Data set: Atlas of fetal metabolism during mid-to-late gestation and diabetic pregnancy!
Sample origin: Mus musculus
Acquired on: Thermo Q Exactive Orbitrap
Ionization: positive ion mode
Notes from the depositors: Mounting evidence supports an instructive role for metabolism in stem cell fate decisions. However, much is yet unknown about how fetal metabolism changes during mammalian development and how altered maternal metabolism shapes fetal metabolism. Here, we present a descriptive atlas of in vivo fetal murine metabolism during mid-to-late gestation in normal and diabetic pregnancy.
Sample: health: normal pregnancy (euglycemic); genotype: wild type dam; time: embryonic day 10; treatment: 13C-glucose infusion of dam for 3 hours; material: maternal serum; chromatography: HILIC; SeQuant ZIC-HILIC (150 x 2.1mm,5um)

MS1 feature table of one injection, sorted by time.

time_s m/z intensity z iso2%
248 254.1224 1.5e4 - -
251 166.1429 2.4e5 1 -
251 162.0757 1.6e5 1 -
251 338.0856 1.3e5 - -
251 212.1265 1.0e5 - -
251 302.1587 7.6e4 - -
251 781.2526 7.2e4 1 -
251 120.0655 6.3e4 - -
251 166.0498 6.3e4 - -
251 173.0665 5.2e4 - -
251 340.0926 3.9e4 - -
251 360.0675 3.0e4 - -
251 257.0839 2.5e4 - -
251 301.1382 2.5e4 - -
251 247.0914 1.8e4 - -
251 361.0706 1.5e4 - -
254 119.0702 2.3e5 - -
254 175.0708 2.1e5 1 -
254 258.0802 1.0e5 - -
254 212.1753 8.4e4 - -
254 298.1657 6.3e4 - -
254 339.0892 5.4e4 - -
254 281.1393 5.4e4 - -
254 252.1240 5.2e4 - -
254 446.2174 4.5e4 - -
254 341.0959 4.3e4 - -
254 189.0726 3.4e4 - -
254 402.1912 3.2e4 - -
254 137.1226 2.9e4 - -
254 269.0735 2.6e4 - -
254 480.1609 1.7e4 - -
254 259.0527 1.7e4 - -
254 194.0476 1.6e4 - -
254 104.0824 1.5e4 - -
257 254.1396 1.5e5 1 -
257 299.1624 1.3e5 - -
257 159.0623 1.2e5 - -
257 302.1236 8.3e4 - -
257 101.0599 6.3e4 - -
257 237.1132 5.3e4 - -
